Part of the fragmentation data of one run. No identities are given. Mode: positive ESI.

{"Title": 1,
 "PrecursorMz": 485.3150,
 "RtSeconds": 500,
 "peak_mz": [133.1051,91.0585,105.0725,134.1089,147.0869,104.0644,149.1024,78.0420,103.0621,78.0530,93.0765,125.0599],
 "height": [100,54,18,11,10,6,5,4,3,3,2,2]}

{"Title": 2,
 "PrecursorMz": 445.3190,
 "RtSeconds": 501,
 "peak_mz": [105.0743,145.1060,93.0750,119.0917,131.0901,195.1224,157.1053,185.1372,91.0581,95.0885,143.0914,209.1374,169.1069,141.0735,133.1053,129.0746,107.0900,156.0960,251.1881,179.0948,183.1238,155.0894],
 "height": [100,90,84,80,75,72,60,58,57,55,52,41,40,38,37,34,33,32,30,29,28,28]}

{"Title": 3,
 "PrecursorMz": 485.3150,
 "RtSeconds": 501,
 "peak_mz": [133.1063,91.0583,105.0750,134.1090,147.0803,92.0651,93.0760,104.0658,149.0990,85.0263,101.0649,341.9832],
 "height": [100,60,10,9,6,4,4,4,4,2,2,2]}

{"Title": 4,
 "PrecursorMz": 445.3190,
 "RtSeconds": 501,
 "peak_mz": [105.0742,93.0743,119.0883,131.0880,169.1054,145.1037,91.0585,95.0869,147.1194,143.0903,107.0920,195.1266,197.1397,209.1392,173.1362,155.0919,159.1212,121.1021,225.1631,117.0743,133.1036,129.0738],
 "height": [100,82,65,55,54,49,45,43,42,42,42,40,36,36,35,35,33,32,32,31,30,29]}

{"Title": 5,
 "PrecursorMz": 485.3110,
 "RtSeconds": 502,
 "peak_mz": [133.1068,91.0584,105.0744,134.1096,104.0675,92.0612,149.1014,192.0701,79.0586,81.0885,81.0728],
 "height": [100,60,15,7,7,3,3,3,3,3,2]}

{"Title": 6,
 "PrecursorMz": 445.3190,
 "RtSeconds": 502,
 "peak_mz": [93.0746,145.1044,131.0884,209.1393,117.0733,143.0897,197.1370,181.1065,133.1041,171.1209,157.1056,105.0748,445.3222,183.1258,182.1146,91.0574,128.0631,147.1212,169.1037,199.1524,167.0875,156.1008],
 "height": [100,82,79,77,74,66,60,53,53,51,50,47,44,41,39,38,35,32,32,31,29,29]}

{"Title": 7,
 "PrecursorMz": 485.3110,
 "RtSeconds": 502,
 "peak_mz": [133.1059,91.0584,105.0701,134.1091,92.0644,79.0565,104.0643,149.0996,147.0830,127.0752,132.0947,117.0751],
 "height": [100,51,12,7,5,4,4,3,3,3,2,2]}

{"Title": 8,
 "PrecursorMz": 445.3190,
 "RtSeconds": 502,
 "peak_mz": [91.0581,145.1036,93.0756,105.0752,171.1194,119.0898,143.0901,173.1365,131.0905,183.1196,107.0901,155.0913,197.1380,157.1039,129.0760,77.0402,95.0912,169.1074,128.0664,121.1073,236.1590,199.1459],
 "height": [100,87,84,81,78,65,58,54,45,44,41,39,39,38,35,34,34,34,28,28,28,27]}

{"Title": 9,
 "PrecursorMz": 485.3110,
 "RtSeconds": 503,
 "peak_mz": [133.1061,91.0582,134.1104,104.0664,105.0723,125.1043,159.1084,149.1035,99.0772,305.1606,115.0573,379.3253,79.0539,90.1104,105.0847,111.0484,310.1819,92.0630,95.0894],
 "height": [100,51,27,16,11,8,5,4,3,3,3,2,2,2,2,2,2,2,2]}

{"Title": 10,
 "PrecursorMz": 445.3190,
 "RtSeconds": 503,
 "peak_mz": [157.1054,195.1214,105.0747,145.1077,183.1217,133.1067,169.1066,119.0926,207.1226,146.1093,143.0917,181.1068,155.0910,93.0738,117.0753,156.0949,173.1407,197.1335,171.1158,185.1389,209.1391,147.1198],
 "height": [100,100,94,85,79,79,76,76,73,72,70,65,60,56,54,54,52,48,46,45,45,43]}

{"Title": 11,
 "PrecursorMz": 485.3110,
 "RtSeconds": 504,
 "peak_mz": [133.1061,91.0565,105.0746,134.1109,147.0826,149.1005,78.0491,121.0930,104.0635,118.8723,314.8073,425.7972,483.1555],
 "height": [100,39,13,8,6,4,4,4,3,3,3,3,2]}

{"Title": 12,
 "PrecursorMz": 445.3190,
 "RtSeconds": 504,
 "peak_mz": [105.0752,91.0583,145.1073,119.0907,93.0725,143.0898,183.1223,129.0733,185.1322,95.0894,197.1371,157.1073,181.1052,131.0896,107.0887,117.0745,221.1367,155.0914,207.1218,169.1056,121.1036,195.1236],
 "height": [100,88,75,70,62,61,61,55,48,48,47,44,42,39,38,38,34,34,33,32,31,30]}

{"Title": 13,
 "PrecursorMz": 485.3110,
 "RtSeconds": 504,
 "peak_mz": [133.1059,91.0586,147.0852,134.1118,105.0743,92.0592,242.9048,131.0900,150.1032,107.0547,432.1166,364.2462,144.0331,125.1012,169.9144,77.0369,85.0709,445.3354,79.0557,199.1533,304.1927,118.0879],
 "height": [100,58,14,13,9,6,5,4,4,3,3,3,2,2,2,2,2,2,2,2,2,2]}

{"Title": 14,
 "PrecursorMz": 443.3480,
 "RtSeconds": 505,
 "peak_mz": [443.3454,105.0737,91.0581,133.1043,145.1076,183.1180,171.1211,169.1031,93.0742,143.0921,207.1224,161.1418,121.1067,119.0887,131.0926,129.0731,147.1229,221.1436,159.1247,209.1358,277.1996,107.0887],
 "height": [100,32,31,27,22,19,16,13,12,11,10,9,9,9,9,8,8,8,8,8,8,7]}

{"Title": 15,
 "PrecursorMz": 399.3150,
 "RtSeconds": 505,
 "peak_mz": [399.3172,107.0941,95.0872,192.9814,184.0770,143.0910,354.2583,395.8259,118.0705,296.9700,164.0161,217.1362,325.0095,83.0896,140.8770,173.1405,105.0737,121.1116,165.1730,218.8961,241.7341],
 "height": [100,10,9,8,7,6,6,5,5,5,5,5,5,4,4,4,4,4,4,4,4]}

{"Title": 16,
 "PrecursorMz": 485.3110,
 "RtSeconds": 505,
 "peak_mz": [133.1054,91.0586,105.0760,92.0606,134.1129,147.0893,402.2780,145.1078,104.0652,103.0617,260.1455,180.8950,408.1033,468.3062,250.2555,117.0719],
 "height": [100,41,16,14,9,7,5,5,4,3,3,2,2,2,2,2]}

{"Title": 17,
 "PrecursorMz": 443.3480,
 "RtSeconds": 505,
 "peak_mz": [443.3445,131.0894,145.1061,143.0901,119.0905,129.0715,93.0751,105.0741,171.1227,159.1253,157.1051,147.1207,91.0589,117.0739,183.1214,195.1230,155.0890,209.1357,223.1590,185.1415,95.0899,221.1403],
 "height": [100,35,24,22,21,21,20,19,19,18,18,17,17,15,14,12,10,9,9,9,8,8]}

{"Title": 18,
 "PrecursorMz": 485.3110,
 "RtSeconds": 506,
 "peak_mz": [133.1055,91.0597,107.0891,105.0697,149.1040,336.8713,176.0182,134.1131,83.0906,223.9529,471.1910,93.0755,111.0904,136.0484,92.0635,420.9532,93.0616,104.0567,157.1048,229.1974,243.0793,90.0533],
 "height": [100,34,13,7,6,6,5,5,3,3,3,3,3,3,3,3,3,2,2,2,2,2]}

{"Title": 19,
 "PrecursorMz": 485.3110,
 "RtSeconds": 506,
 "peak_mz": [133.1044,91.0567,105.0736,134.1073,206.1143,412.2190,149.0974,134.0925,103.0602,212.9364,135.1098,443.3403,389.9056,93.0707,241.9980,338.8477,250.2658,131.9408,135.8660,387.2580,395.4404,104.0599],
 "height": [100,95,28,18,17,15,13,10,9,9,7,6,6,5,5,5,5,5,5,5,5,4]}

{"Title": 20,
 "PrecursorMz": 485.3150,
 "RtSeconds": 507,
 "peak_mz": [133.1053,91.0564,105.0751,147.0819,250.2639,125.0979,156.0944,92.0630,278.2094,391.7972,359.0778,423.7922,124.0767,133.1345,134.0987,207.0924,148.0947,192.0925,251.1221,304.8712,441.3321,150.1066],
 "height": [100,65,50,26,16,14,14,9,9,9,8,7,7,7,7,7,6,6,6,6,6,6]}

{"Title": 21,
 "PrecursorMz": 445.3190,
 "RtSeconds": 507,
 "peak_mz": [105.0744,145.1071,131.0898,155.0927,159.1228,157.1096,171.1207,91.0566,93.0751,183.1247,133.1067,119.0892,211.1530,181.1064,107.0881,143.0902,79.0583,141.0756,195.1226,185.1391,106.0771,165.0757],
 "height": [100,57,51,48,48,43,42,41,40,39,38,37,36,35,33,32,30,30,24,23,22,22]}

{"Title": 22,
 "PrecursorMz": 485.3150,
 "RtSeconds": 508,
 "peak_mz": [133.1054,91.0584,105.0720,134.1125,147.0791,262.0620,403.2990,407.7778,137.1114,104.0655,154.1288,149.0465,92.0600,199.1685,57.0752,135.1153,320.3029,143.0893,218.0813,291.1799,326.9595,383.2817],
 "height": [100,25,17,16,14,11,7,6,5,5,5,4,4,4,4,4,4,4,4,4,4,4]}

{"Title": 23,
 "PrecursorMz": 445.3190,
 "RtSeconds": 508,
 "peak_mz": [105.0739,145.1048,119.0886,91.0593,131.0893,93.0732,197.1377,143.0875,133.1031,181.1092,107.0909,183.1220,157.1021,147.1194,129.0735,223.1547,155.0861,195.1227,81.0737,173.1375,115.0575,159.1205],
 "height": [100,98,88,76,71,71,68,56,55,55,54,53,52,52,46,44,43,43,40,38,34,33]}

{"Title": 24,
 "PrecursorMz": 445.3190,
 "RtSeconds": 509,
 "peak_mz": [105.0729,131.0899,145.1093,93.0743,169.1055,183.1185,91.0583,197.1396,195.1204,133.1068,119.0889,209.1364,155.0904,207.1249,107.0886,159.1232,143.0890,157.1051,181.1087,129.0759,247.1541,117.0721],
 "height": [100,69,64,62,60,57,56,52,51,49,47,45,45,44,42,41,37,35,33,33,33,32]}

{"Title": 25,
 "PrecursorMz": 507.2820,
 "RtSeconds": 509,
 "peak_mz": [507.2828,415.2444,91.0575,97.0083,319.9600,407.7943,468.0493,369.6873,274.0476,474.8284,304.1661,477.2611,134.1075,149.1003,186.1012,385.1386,420.0296,366.2913,426.0327,469.0764],
 "height": [100,11,8,6,4,4,3,3,3,3,2,2,2,2,2,2,2,2,2,2]}

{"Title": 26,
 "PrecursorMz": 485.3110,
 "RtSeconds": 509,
 "peak_mz": [133.1046,91.0566,134.1175,93.0752,105.0771,171.1044,145.1078,345.2798,153.0975,236.9229,467.4883,175.1192,95.0908,188.0844,147.0893,361.0863,416.8304,169.1314,131.0930,149.1014,297.8524,112.0851],
 "height": [100,44,17,11,11,8,8,8,7,7,7,7,6,6,6,6,6,6,5,5,5,5]}

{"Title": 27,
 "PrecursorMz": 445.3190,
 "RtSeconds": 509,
 "peak_mz": [145.1067,133.1060,131.0915,119.0904,143.0894,93.0741,157.1028,91.0575,117.0740,197.1372,107.0911,105.0746,147.1212,195.1217,223.1548,183.1244,95.0903,169.1028,141.0763,121.1071,159.1256,199.1561],
 "height": [100,67,59,53,50,48,46,46,42,42,40,40,34,34,34,30,29,29,29,26,26,25]}

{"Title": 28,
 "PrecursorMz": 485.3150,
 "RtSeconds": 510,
 "peak_mz": [133.1058,91.0595,105.0704,105.0788,427.7945,218.9207,336.8522,134.1048,171.1193,240.2304,87.0438,196.1280,223.1605],
 "height": [100,82,18,11,10,7,6,5,5,5,5,5,5]}

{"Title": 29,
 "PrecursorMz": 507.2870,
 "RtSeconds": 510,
 "peak_mz": [507.2864,209.0341,394.0155,359.1924,159.1259,289.6865,218.1824,286.2799,468.0551,211.2193,119.0923,113.0662,228.9132,467.0295,492.1861,72.0859,107.0931,301.0174,319.9705,341.7279,308.9346,414.3925],
 "height": [100,9,5,5,4,4,3,3,3,3,3,3,3,3,3,2,2,2,2,2,2,2]}

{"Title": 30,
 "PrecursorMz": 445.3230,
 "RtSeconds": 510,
 "peak_mz": [145.1053,117.0743,105.0754,131.0900,93.0736,91.0571,107.0896,183.1225,159.1222,119.0904,95.0884,143.0921,181.1076,157.1033,147.1213,155.0907,133.1062,209.1369,171.1208,223.1520,235.1542,199.1530],
 "height": [100,73,68,62,61,57,57,47,46,46,43,42,39,38,36,36,35,31,28,27,26,25]}

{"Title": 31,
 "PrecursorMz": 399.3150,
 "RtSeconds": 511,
 "peak_mz": [399.3151,304.0456,382.1451,180.8713,240.0935,149.1431,107.0886,236.2516,82.0682,307.0765,331.3067,181.1003,217.1261,259.1540,315.1723],
 "height": [100,11,8,8,4,4,4,4,3,3,3,3,3,3,3]}

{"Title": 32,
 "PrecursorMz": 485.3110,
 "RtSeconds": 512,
 "peak_mz": [133.1042,91.0570,270.2545,105.0705,104.0643,150.0961,485.3073,259.1519,272.1464,115.0569,235.1518,483.1656,172.9171,291.1829,155.0894,213.1688,108.0986,109.0738,264.1991,275.1886,97.0305,162.9908],
 "height": [100,42,17,16,13,10,10,9,8,8,7,7,7,6,6,6,6,6,6,6,5,5]}

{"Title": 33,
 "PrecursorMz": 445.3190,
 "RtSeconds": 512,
 "peak_mz": [145.1057,105.0748,131.0858,91.0582,93.0752,171.1207,155.0895,133.1086,185.1391,119.0901,157.1046,183.1238,143.0907,251.1882,77.0406,223.1519,209.1320,159.1217,117.0757,173.1430,129.0750,95.0902],
 "height": [100,93,74,69,68,66,59,53,53,52,52,47,45,45,39,39,38,38,37,37,36,36]}

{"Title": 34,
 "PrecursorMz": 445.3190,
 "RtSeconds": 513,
 "peak_mz": [107.0896,119.0902,131.0891,145.1059,105.0743,143.0918,159.1209,91.0590,197.1398,93.0748,155.0914,185.1340,133.1067,95.0905,171.1233,291.2039,117.0729,147.1193,129.0750,161.1031,195.1194,183.1240],
 "height": [100,90,86,84,70,67,59,54,52,51,51,50,48,46,41,40,39,38,38,38,37,35]}

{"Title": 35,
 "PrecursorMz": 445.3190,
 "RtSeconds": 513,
 "peak_mz": [145.1058,105.0745,133.1038,155.0930,107.0887,157.1049,91.0574,131.0880,119.0901,143.0901,171.1232,183.1207,185.1389,209.1382,129.0753,181.1056,197.1364,193.1078,117.0759,95.0904,169.1060,147.1252],
 "height": [100,93,69,68,66,62,56,49,48,44,42,42,36,35,35,32,31,28,28,28,27,27]}

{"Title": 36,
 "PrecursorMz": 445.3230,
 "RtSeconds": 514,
 "peak_mz": [145.1065,105.0734,143.0876,155.0863,93.0742,131.0887,91.0592,195.1257,157.1067,167.0851,406.1117,128.0674,119.0894,129.0731,107.0889,185.1382,249.1761,156.0950,79.0593,169.1069,209.1433,197.1388],
 "height": [100,76,65,65,59,57,48,48,44,43,42,39,37,36,35,35,33,33,32,32,31,30]}

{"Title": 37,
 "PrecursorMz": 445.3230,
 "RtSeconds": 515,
 "peak_mz": [105.0739,131.0900,145.1065,169.1060,119.0899,91.0582,155.0903,143.0928,157.1071,195.1239,133.1083,183.1216,197.1376,156.0991,159.1193,129.0741,95.0885,185.1365,171.1218,81.0744,181.1071,93.0722],
 "height": [100,82,80,78,73,70,55,53,52,52,50,48,44,41,40,39,38,38,33,33,33,31]}

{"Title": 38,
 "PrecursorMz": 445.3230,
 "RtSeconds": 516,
 "peak_mz": [105.0738,145.1061,93.0741,133.1067,195.1203,183.1245,207.1158,157.1087,143.0899,129.0720,117.0750,209.1353,91.0582,119.0895,169.1086,107.0900,135.1226,81.0751,131.0896,180.0941,95.0892,297.1837],
 "height": [100,95,92,88,86,68,62,57,56,56,55,54,54,54,45,44,43,42,42,42,37,37]}

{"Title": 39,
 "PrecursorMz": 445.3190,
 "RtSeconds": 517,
 "peak_mz": [105.0730,143.0902,145.1086,131.0905,93.0732,91.0573,159.1225,171.1210,223.1543,133.1060,185.1377,183.1237,169.1066,95.0903,181.1085,79.0592,119.0895,157.1068,107.0901,155.0914,147.1218,144.0972],
 "height": [100,81,77,61,60,57,56,56,53,48,45,45,40,37,36,36,35,34,33,32,29,28]}

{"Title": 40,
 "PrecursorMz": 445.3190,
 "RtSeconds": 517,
 "peak_mz": [145.1046,105.0717,131.0897,91.0583,93.0724,183.1227,155.0922,143.0918,107.0888,117.0714,159.1220,133.1056,119.0897,141.0739,95.0881,129.0742,197.1396,169.1065,185.1380,147.1203,195.1213,171.1241],
 "height": [100,87,82,74,65,63,58,56,54,52,51,50,49,48,48,47,45,45,44,43,38,36]}

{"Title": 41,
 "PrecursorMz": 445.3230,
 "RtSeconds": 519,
 "peak_mz": [145.1061,131.0892,105.0748,143.0911,91.0572,119.0889,169.1034,221.1398,183.1258,159.1237,107.0897,129.0770,181.1059,157.1000,117.0759,144.0941,141.0765,173.1381,121.1048,197.1396,95.0917,93.0726],
 "height": [100,94,71,64,63,56,49,48,47,45,45,44,43,43,41,41,39,39,37,36,36,35]}

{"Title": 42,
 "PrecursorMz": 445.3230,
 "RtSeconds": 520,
 "peak_mz": [143.0882,105.0734,145.1052,119.0909,157.1066,169.1095,133.1068,195.1217,183.1234,93.0730,91.0598,197.1407,171.1236,219.1788,117.0724,207.1268,221.1400,131.0889,185.1351,155.0910,249.1611,81.0737],
 "height": [100,92,84,68,58,58,57,56,54,52,49,45,43,41,37,37,37,36,36,36,36,30]}

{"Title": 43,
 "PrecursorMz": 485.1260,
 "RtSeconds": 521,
 "peak_mz": [485.1266,219.1793,227.9657,132.0517,91.0471,167.9589,203.1543,105.0710,220.1773,133.1038,274.9629,91.0539,220.1905,365.1565,164.9728,227.9844,403.2572,115.0648,122.9430,394.4793,481.7007,390.0864],
 "height": [100,84,26,24,18,12,11,10,9,8,7,7,6,6,6,6,6,6,6,6,6,5]}

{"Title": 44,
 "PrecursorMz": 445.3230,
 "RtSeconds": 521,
 "peak_mz": [93.0732,145.1071,219.1811,147.0692,105.0742,131.0891,119.0898,107.0871,169.1097,143.0906,73.0513,91.0604,133.1077,445.3209,207.0375,209.1374,195.1208,237.1660,117.0730,171.1214,185.1395,95.0894],
 "height": [100,91,76,60,58,57,51,47,44,43,41,41,35,33,32,32,32,31,31,30,30,28]}

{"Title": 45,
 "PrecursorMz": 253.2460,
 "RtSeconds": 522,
 "peak_mz": [98.0645,143.0974,200.9230,237.9345,134.0723,75.0300,100.0781,166.0778,88.0420,193.0048,194.9795,115.0611,147.1199,201.9150,227.1505],
 "height": [100,12,11,11,8,6,6,6,6,6,6,5,5,5,5]}

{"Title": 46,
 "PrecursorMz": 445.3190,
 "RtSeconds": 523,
 "peak_mz": [207.0383,145.1046,133.1061,324.9930,149.0477,105.0757,73.0504,147.0709,171.1219,129.0748,219.1827,181.1063,107.0896,131.0912,143.0915,183.1204,121.1071,119.0906,81.0728,185.1373,157.1071,132.0522],
 "height": [100,88,85,71,65,64,59,54,53,52,47,42,39,38,36,36,36,36,32,31,30,29]}

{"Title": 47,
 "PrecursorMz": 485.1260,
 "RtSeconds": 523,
 "peak_mz": [485.1267,133.1068,132.0489,219.1767,105.0715,219.1951,91.0597,318.2487,227.9650,132.0654,109.1072,179.9203,285.0535,157.1020,255.1401,365.1545,85.0300,185.1330,228.9626,265.0682,332.0698,104.0632],
 "height": [100,6,5,4,3,3,2,2,2,2,2,1,1,1,1,1,1,1,1,1,1,1]}

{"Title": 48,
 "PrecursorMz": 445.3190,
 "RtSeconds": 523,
 "peak_mz": [73.0513,147.0714,105.0737,143.0908,145.1069,131.0898,324.9966,207.0394,155.0905,219.1836,149.0494,91.0589,191.0061,171.1270,119.0882,325.9962,193.1083,209.1370,133.1022,221.1343,181.1067,183.1219],
 "height": [100,100,79,61,57,57,55,55,52,47,46,46,44,44,41,39,38,36,36,34,33,33]}

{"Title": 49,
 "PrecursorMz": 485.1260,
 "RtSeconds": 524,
 "peak_mz": [485.1257,133.1042,132.0461,219.1850,218.9208,121.1047,219.1708,440.1712,299.1147,329.2539,408.8105,240.0465,250.2549,105.0376,122.9415,194.9820,208.0378,266.0761,479.2266,83.0513,109.0097,203.1444],
 "height": [100,6,4,3,3,3,3,2,2,1,1,1,1,1,1,1,1,1,1,1,1,1]}

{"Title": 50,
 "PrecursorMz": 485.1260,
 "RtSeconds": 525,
 "peak_mz": [485.1233,133.1014,328.8606,219.1797,377.0526,157.1059,106.0728,227.9661,107.0878,158.0667,181.1488,285.0555,93.0407,209.0061,219.1162,119.0900,168.9663,235.0782,243.1254,263.0604,223.0575,432.2985],
 "height": [100,4,4,3,3,2,2,2,2,1,1,1,1,1,1,1,1,1,1,1,1,1]}

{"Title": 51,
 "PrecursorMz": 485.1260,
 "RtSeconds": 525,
 "peak_mz": [485.1247,134.1079,133.1038,415.9885,79.0566,282.1492,159.1246,219.0602,93.0723,453.9929,399.3214,91.0598,194.1475,416.8563,85.0715,183.9372,273.2346,194.1890,427.8002,149.1014,132.0508,265.0777],
 "height": [100,10,8,7,7,6,4,3,3,2,2,2,2,2,2,2,2,2,2,2,2,2]}

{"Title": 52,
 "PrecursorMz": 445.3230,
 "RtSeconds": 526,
 "peak_mz": [105.0748,183.1207,143.0903,157.1026,159.1226,119.0909,93.0740,169.1063,107.0896,131.0914,147.0722,95.0885,145.1031,167.0901,91.0576,133.1048,185.1384,181.1054,171.1214,117.0690,195.1240,128.0680],
 "height": [100,75,75,74,57,54,53,52,47,47,46,45,44,42,41,35,33,30,29,27,26,25]}

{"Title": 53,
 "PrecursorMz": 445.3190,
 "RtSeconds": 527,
 "peak_mz": [145.1069,105.0742,91.0584,131.0887,119.0899,171.1204,93.0741,155.0900,143.0909,169.1063,181.1099,133.1071,95.0885,141.0736,117.0728,159.1224,195.1233,157.1068,209.1384,445.3197,79.0563,121.1021],
 "height": [100,82,81,65,60,55,48,45,41,40,34,33,32,29,28,27,27,27,27,23,22,22]}

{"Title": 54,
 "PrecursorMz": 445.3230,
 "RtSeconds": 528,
 "peak_mz": [105.0730,145.1064,91.0591,143.0908,131.0913,195.1224,93.0739,121.1040,119.0849,183.1234,159.1230,133.1054,181.1068,81.0746,185.1346,95.0894,197.1391,167.0895,107.0887,157.0996,169.1064,171.1177],
 "height": [100,79,78,69,64,52,45,44,43,42,40,37,34,33,32,31,31,31,31,29,28,26]}

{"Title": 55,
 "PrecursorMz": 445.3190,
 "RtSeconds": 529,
 "peak_mz": [145.1055,105.0731,93.0744,131.0877,207.1271,91.0579,133.1051,142.0802,155.0903,277.1993,169.1064,95.0888,135.1229,119.0906,157.1065,141.0747,117.0752,181.1072,173.1366,185.1373,195.1222,171.1218],
 "height": [100,99,88,81,81,78,74,59,50,48,44,42,40,36,36,34,34,34,33,33,33,32]}

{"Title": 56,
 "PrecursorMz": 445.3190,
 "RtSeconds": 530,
 "peak_mz": [105.0751,145.1075,95.0890,143.0928,131.0908,91.0582,119.0895,93.0743,171.1266,197.1385,209.1344,195.1254,185.1371,183.1180,237.1639,157.1031,107.0862,129.0771,225.1693,155.0908,179.0927,128.0613],
 "height": [100,74,60,56,54,52,51,49,35,33,32,31,30,30,30,29,29,28,26,25,22,22]}

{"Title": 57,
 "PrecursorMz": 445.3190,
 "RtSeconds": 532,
 "peak_mz": [105.0712,131.0887,91.0574,107.0897,155.0917,145.1075,119.0887,93.0757,159.1193,157.1052,185.1371,169.1067,195.1252,95.0883,143.0917,211.1543,167.0927,171.1257,199.1547,121.1066,129.0738,183.1203],
 "height": [100,94,85,76,68,62,53,53,52,44,43,42,42,41,41,39,34,31,30,29,29,28]}

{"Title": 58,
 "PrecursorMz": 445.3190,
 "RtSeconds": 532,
 "peak_mz": [105.0739,145.1041,91.0568,157.1052,131.0892,143.0920,93.0735,119.0897,155.0917,169.1090,107.0889,117.0749,183.1214,129.0738,195.1199,182.1178,211.1559,223.1579,171.1202,197.1374,199.1440,209.1402],
 "height": [100,86,69,67,65,59,52,48,45,43,41,41,38,38,36,33,33,31,31,31,27,26]}

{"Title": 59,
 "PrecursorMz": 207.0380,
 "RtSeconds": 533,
 "peak_mz": [78.9883,150.0682,120.0542,124.0888,190.0808,78.0061,146.0741,102.0473,105.0744,119.0814,107.0800,119.0412,148.0867,134.1048,125.0041,105.9990,109.0377,141.0761,150.0272,120.9561,90.0004,62.9919],
 "height": [100,13,11,11,10,9,9,8,8,8,7,6,6,5,5,5,5,5,4,4,4,4]}

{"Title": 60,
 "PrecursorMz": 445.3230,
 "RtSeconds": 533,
 "peak_mz": [145.1065,105.0752,131.0896,133.1052,91.0580,119.0879,93.0735,141.0698,107.0893,143.0906,183.1234,159.1222,121.1063,95.0890,199.1544,155.0915,157.1069,147.1235,251.1843,130.0853,237.1689,117.0754],
 "height": [100,96,76,76,74,65,62,52,50,43,42,42,42,41,41,35,35,34,33,33,32,31]}

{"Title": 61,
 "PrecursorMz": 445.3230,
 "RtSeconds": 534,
 "peak_mz": [105.0744,91.0578,159.1234,143.0894,131.0904,133.1039,145.1074,129.0740,157.1074,195.1240,169.1063,155.0906,183.1229,119.0897,209.1388,107.0886,185.1399,207.1339,147.1238,167.0805,93.0737,199.1500],
 "height": [100,79,74,72,66,66,60,57,57,56,52,50,50,47,46,42,42,39,37,35,33,30]}

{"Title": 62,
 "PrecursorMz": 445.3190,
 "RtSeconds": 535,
 "peak_mz": [105.0735,117.0720,91.0593,145.1057,131.0894,183.1240,133.1044,181.1043,169.1088,119.0899,157.1071,129.0736,195.1183,93.0761,209.1396,95.0888,143.0911,147.1205,155.0903,128.0680,146.1089,121.1049],
 "height": [100,64,61,59,59,59,56,49,48,47,46,44,37,33,32,32,29,28,28,27,26,26]}

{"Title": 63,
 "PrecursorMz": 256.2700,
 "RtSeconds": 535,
 "peak_mz": [88.0784,102.0938,83.0908,88.0885,91.0603,74.0585,86.0639,96.0901,218.9278,202.0805,87.0695,103.0955,105.0665,103.1042,107.0893,116.1070,116.0620,130.0538,71.0907,94.0734,145.1488,186.1931],
 "height": [100,50,20,19,15,14,13,12,11,10,9,8,7,7,7,7,7,7,6,6,6,6]}
